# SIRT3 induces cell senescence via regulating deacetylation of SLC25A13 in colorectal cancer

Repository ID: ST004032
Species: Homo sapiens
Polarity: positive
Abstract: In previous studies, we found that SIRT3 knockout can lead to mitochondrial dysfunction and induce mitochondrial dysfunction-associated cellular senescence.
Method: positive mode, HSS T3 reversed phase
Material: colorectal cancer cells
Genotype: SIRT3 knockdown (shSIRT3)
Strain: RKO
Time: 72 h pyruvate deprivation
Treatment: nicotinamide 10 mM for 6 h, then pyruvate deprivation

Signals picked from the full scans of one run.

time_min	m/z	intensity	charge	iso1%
9.24	220.0957	4.4e5	-	-
9.24	344.2050	4.3e5	-	-
9.24	331.1067	4.0e5	-	-
9.24	659.9749	3.8e5	-	-
9.24	265.1631	3.7e5	-	-
9.26	212.0906	6.9e5	-	-
9.26	287.1449	6.3e5	-	-
9.26	262.0731	4.0e5	-	-
9.27	194.0803	1.0e6	-	-
9.27	360.1897	9.3e5	-	-
9.29	410.1358	3.2e6	1	23
9.29	168.1011	1.3e6	-	-
9.29	315.6603	1.3e6	2	23
9.29	214.1063	9.6e5	-	-
9.29	318.2984	4.6e5	-	-
9.30	218.1376	8.3e5	-	-
9.30	278.1008	5.3e5	-	-
9.30	344.6628	4.0e5	-	-
9.32	448.2087	8.0e5	1	26
9.34	345.2187	1.2e6	-	-
9.34	335.1040	1.2e6	-	-
9.34	110.5216	7.5e5	-	-
9.34	137.0591	4.6e5	-	-
9.34	176.0697	4.6e5	-	-
9.35	427.1510	1.6e6	-	-
9.35	273.0894	5.9e5	-	-
9.35	460.1181	4.5e5	-	-
9.37	206.0802	1.4e6	-	-
9.37	402.2035	5.5e5	-	-
9.37	418.1985	4.3e5	-	-
9.37	130.0646	4.0e5	-	-
9.39	284.1167	1.3e6	-	-
9.39	143.1028	6.4e5	-	-
9.39	769.1463	4.5e5	-	-
9.39	210.1842	4.2e5	-	-
9.39	139.0172	3.7e5	-	-
9.40	160.0418	2.1e6	-	-
9.40	111.0390	1.3e6	-	-
9.40	114.1093	8.5e5	-	-
9.40	325.1198	5.9e5	-	-
9.40	114.0370	5.4e5	-	-
9.40	447.0520	5.1e5	-	-
9.40	714.9728	4.1e5	-	-
9.40	329.1873	3.9e5	-	-
9.42	179.0629	2.9e6	-	-
9.42	375.0964	1.5e6	-	-
9.42	544.2298	6.1e5	-	-
9.42	705.3015	4.9e5	-	-
9.43	317.3145	1.6e6	-	-
9.43	424.1513	9.9e5	-	-
9.45	507.1475	3.7e6	-	-
9.45	190.0327	2.1e6	-	-
9.45	244.0836	1.5e6	-	-
9.45	306.0944	1.0e6	-	-
9.45	360.0130	8.6e5	-	-
9.45	191.0328	5.5e5	-	-
9.47	450.1669	1.6e6	-	-
9.47	157.1328	1.2e6	-	-
9.47	211.5461	5.1e5	-	-
9.48	693.6891	2.1e6	3	128
9.48	128.1065	8.6e5	-	-
9.48	171.1007	7.0e5	-	-
9.48	1040.5303	5.2e5	-	-
9.48	189.1112	5.0e5	-	-
9.48	288.1575	4.8e5	-	-
9.51	500.2398	9.7e5	-	-
9.51	779.5137	6.1e5	-	-
9.53	313.1604	5.1e5	-	-
9.53	403.0902	4.0e5	-	-
9.55	176.0698	5.5e5	-	-
9.56	115.9638	8.5e5	-	-
9.56	211.1318	3.9e5	-	-
9.58	110.5215	7.1e5	-	-
9.58	188.2000	6.1e5	-	-
9.58	190.0704	5.1e5	-	-
9.58	219.1369	3.9e5	-	-
9.60	232.1684	2.6e6	1	15
9.60	544.2295	1.6e6	1	30
9.60	198.1479	1.4e6	-	-
9.60	216.1584	8.9e5	-	-
9.60	238.1401	6.3e5	-	-
9.60	139.1111	4.9e5	-	-
9.60	705.1345	4.3e5	-	-
9.60	117.9592	4.2e5	-	-
9.60	174.1269	3.8e5	-	-
9.61	156.0203	6.9e5	-	-
9.61	164.0415	4.8e5	-	-
9.61	212.1271	4.7e5	-	-
9.63	149.0227	4.4e6	1	9
9.63	181.0486	1.4e6	-	-
9.63	246.1323	5.0e5	-	-
9.64	217.1060	1.2e6	-	-
9.64	239.0877	1.1e6	-	-
9.66	687.6858	5.1e5	3	85
9.66	471.3041	4.9e5	-	-
9.66	199.0890	4.2e5	-	-
9.66	244.0627	4.2e5	-	-
9.68	163.1321	1.4e6	-	-
9.68	185.1137	9.4e5	-	-
9.68	110.5215	8.7e5	-	-
9.68	331.2073	7.5e5	-	-
9.68	247.2392	6.6e5	-	-
9.69	309.2254	9.1e5	-	-
9.69	286.1632	7.4e5	-	-
9.69	127.1113	4.8e5	-	-
9.69	659.8980	4.5e5	-	-
9.69	246.0782	4.1e5	-	-
9.71	290.2673	2.4e6	1	18
9.71	148.0942	9.8e5	-	-
9.71	472.2881	9.6e5	-	-
9.72	114.0731	1.9e6	-	-
9.72	333.3093	7.5e5	-	-
9.72	659.7436	5.7e5	-	-
9.74	456.1233	5.2e6	1	22
9.74	110.5215	6.9e5	-	-
9.74	705.2186	4.2e5	-	-
9.76	146.0594	1.4e6	-	-
9.76	260.2206	4.6e5	-	-
9.76	388.2242	3.9e5	-	-
9.77	168.1011	8.7e5	-	-
9.77	214.1063	6.5e5	-	-
9.77	150.0906	6.2e5	-	-
9.77	345.1865	5.2e5	-	-
9.79	244.2258	2.8e6	-	-
9.79	471.3042	1.1e6	-	-
9.79	226.2154	3.9e5	-	-
9.81	182.1167	2.5e6	-	-
9.81	228.1219	2.5e6	1	16
9.81	173.1164	4.6e5	-	-
9.81	250.1036	4.3e5	-	-
9.81	219.1732	3.9e5	-	-
9.82	176.0697	4.3e5	-	-
9.84	403.0902	5.0e5	-	-
9.85	352.2438	5.9e5	-	-
9.87	167.1059	4.6e5	-	-
9.89	526.2191	7.1e5	1	30
9.89	211.1682	3.8e5	-	-
9.90	98.9842	1.8e6	-	-
9.90	328.1068	4.4e5	-	-
9.90	605.3258	4.3e5	-	-
9.92	183.0771	1.5e6	-	-
9.92	284.1112	5.5e5	-	-
9.92	129.1269	5.2e5	-	-
9.94	452.1826	1.5e6	1	23
9.94	284.0879	5.4e5	-	-
9.94	476.2401	4.1e5	-	-
9.95	355.0614	6.1e6	-	-
9.95	262.1060	2.2e6	1	18
9.95	260.2570	1.6e6	-	-
9.95	216.1008	9.7e5	-	-
9.95	278.1041	3.9e5	-	-
9.97	484.1545	7.5e5	-	-
9.97	273.1341	5.4e5	-	-
9.97	293.1035	5.2e5	-	-
10.00	212.1634	2.3e6	1	12
10.00	230.1739	2.2e6	1	10
10.00	252.1556	1.6e6	-	-
10.00	356.0649	1.3e6	1	14
10.00	225.0139	4.4e5	-	-
10.02	604.3226	1.1e6	-	-
10.02	180.1209	7.6e5	-	-
10.02	145.1216	4.0e5	-	-
10.03	262.0730	2.9e6	1	11
10.03	284.0547	1.5e6	-	-
10.03	193.1303	1.1e6	-	-
10.03	359.2342	9.6e5	1	32
10.03	332.2049	5.1e5	-	-
10.03	89.0711	4.8e5	-	-
10.03	172.1454	4.1e5	-	-
10.05	257.2209	1.3e6	-	-
10.05	110.5216	1.2e6	-	-
10.05	279.2027	1.1e6	-	-
10.05	779.7872	4.0e5	-	-
10.07	268.1920	6.0e5	-	-
10.07	246.1323	5.1e5	-	-
10.07	105.0698	4.8e5	-	-
10.08	269.1998	4.9e6	1	19
10.08	425.1352	7.7e5	-	-
10.10	340.1559	3.7e6	1	18
10.10	372.1819	1.3e6	-	-
10.10	195.1595	1.1e6	-	-
10.10	345.3093	3.8e5	-	-
10.11	98.5121	4.5e6	-	-
10.11	238.1764	2.5e6	-	-
10.11	318.2986	1.1e6	-	-
10.13	89.5068	1.3e6	-	-
10.13	198.1843	1.1e6	-	-
10.13	181.1577	5.7e5	-	-
10.15	779.5134	5.7e5	-	-
10.15	260.1478	4.4e5	-	-
10.15	200.1635	4.1e5	-	-
10.15	367.2670	4.1e5	-	-
10.16	389.2486	4.7e5	-	-
10.18	585.3349	9.3e5	-	-
10.18	79.0419	3.7e5	-	-
10.20	296.2546	2.8e6	-	-
10.20	99.0134	3.8e5	-	-
10.20	769.6009	3.7e5	-	-
10.21	178.0346	5.6e6	-	-
10.21	256.2621	1.6e6	-	-
